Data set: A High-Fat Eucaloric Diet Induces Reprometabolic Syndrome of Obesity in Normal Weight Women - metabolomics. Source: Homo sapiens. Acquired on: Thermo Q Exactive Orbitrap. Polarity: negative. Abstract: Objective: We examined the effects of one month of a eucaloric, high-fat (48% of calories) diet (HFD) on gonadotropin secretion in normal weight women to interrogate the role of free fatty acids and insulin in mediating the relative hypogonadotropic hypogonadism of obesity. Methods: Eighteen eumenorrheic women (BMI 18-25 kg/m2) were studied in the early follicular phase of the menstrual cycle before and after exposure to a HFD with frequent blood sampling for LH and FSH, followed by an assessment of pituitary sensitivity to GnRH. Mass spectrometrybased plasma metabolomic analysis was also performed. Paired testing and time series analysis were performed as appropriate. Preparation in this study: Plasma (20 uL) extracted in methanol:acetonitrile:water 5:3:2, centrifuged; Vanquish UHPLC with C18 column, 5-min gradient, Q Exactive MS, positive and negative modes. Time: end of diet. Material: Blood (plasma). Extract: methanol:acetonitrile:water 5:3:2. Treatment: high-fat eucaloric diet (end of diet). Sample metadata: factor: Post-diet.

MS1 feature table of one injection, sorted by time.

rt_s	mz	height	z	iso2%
247	184.903	4.9e4	-	-
247	258.942	4.3e4	-	-
247	212.937	4.2e4	-	-
247	196.977	3.8e4	-	-
247	188.013	3.7e4	-	-
247	201.904	3.5e4	-	-
247	146.994	2.6e4	-	-
248	240.933	3.2e5	-	-
248	140.045	2.7e5	-	-
248	144.998	2.2e5	-	-
248	209.961	1.6e5	-	-
248	179.057	1.2e5	-	-
248	158.035	6.4e4	-	-
248	181.072	4.7e4	-	-
248	272.959	4.7e4	-	-
248	220.084	4.2e4	-	-
248	108.027	3.6e4	-	-
248	195.088	3.6e4	-	-
248	170.978	3.5e4	-	-
248	224.974	2.0e5	-	-
248	162.954	1.0e5	-	-
248	237.992	8.6e4	-	-
248	242.930	8.2e4	-	-
248	241.933	7.4e4	-	-
248	182.961	5.9e4	-	-
248	350.973	4.6e4	-	-
248	198.918	4.1e4	-	-
248	262.881	3.3e4	-	-
248	186.067	3.2e4	-	-
248	300.900	3.2e4	-	-
248	164.944	3.1e4	-	-
248	146.046	2.8e4	-	-
248	198.931	2.4e4	-	-
248	189.007	2.6e5	-	-
248	254.949	2.2e5	-	-
248	210.958	2.0e5	-	-
248	188.009	1.9e5	1	-
248	180.965	1.8e5	-	-
248	130.982	1.8e5	-	-
248	223.977	1.8e5	-	-
248	202.025	1.7e5	1	-
248	194.981	1.5e5	-	-
248	159.014	1.5e5	-	-
248	134.959	1.2e5	-	-
248	238.990	1.1e5	-	-
248	244.924	1.0e5	-	-
248	152.970	7.9e4	-	-
248	117.003	6.1e4	-	-
248	164.934	5.1e4	-	-
248	178.950	4.9e4	-	-
248	256.946	4.7e4	-	-
248	336.958	4.5e4	-	-
248	155.946	3.3e4	-	-
248	180.041	3.0e4	-	-
248	276.896	2.8e4	-	-
248	230.948	2.8e4	-	-
248	213.089	2.6e4	-	-
249	255.949	4.9e4	-	-
249	162.967	4.9e4	-	-
249	173.997	4.0e4	-	-
249	156.962	3.9e4	-	-
249	165.066	3.3e4	-	-
249	156.908	3.3e4	-	-
249	224.966	3.1e4	-	-
249	145.999	3.0e4	-	-
249	134.896	2.7e4	-	-
249	366.951	4.3e4	-	-
249	314.916	3.2e4	-	-
250	129.003	6.3e4	-	-
250	274.957	5.1e4	-	-
250	162.030	4.6e4	-	-
250	163.050	4.1e4	-	-
250	195.088	3.4e4	-	-
250	123.030	3.3e4	-	-
250	117.066	3.1e4	-	-
251	204.904	4.5e4	-	-
251	288.973	3.6e4	-	-
251	209.068	3.4e4	-	-
251	160.015	1.9e4	-	-
251	174.991	3.6e5	-	-
251	200.880	7.0e4	-	-
251	352.935	5.4e4	-	-
251	274.918	3.6e4	-	-
251	318.930	3.4e4	-	-
251	210.078	2.7e4	-	-
251	203.990	1.1e5	-	-
251	178.932	9.4e4	-	-
251	246.887	6.8e4	-	-
251	165.041	5.1e4	-	-
251	258.944	3.8e4	-	-
251	164.926	3.6e4	-	-
251	344.999	3.2e4	-	-
251	119.043	3.0e4	-	-
251	232.947	2.8e4	-	-
251	276.879	2.8e4	-	-
251	133.922	2.6e4	-	-
251	194.927	2.5e4	-	-
251	380.966	2.2e4	-	-
252	102.987	2.8e4	-	-
253	117.019	5.5e4	-	-
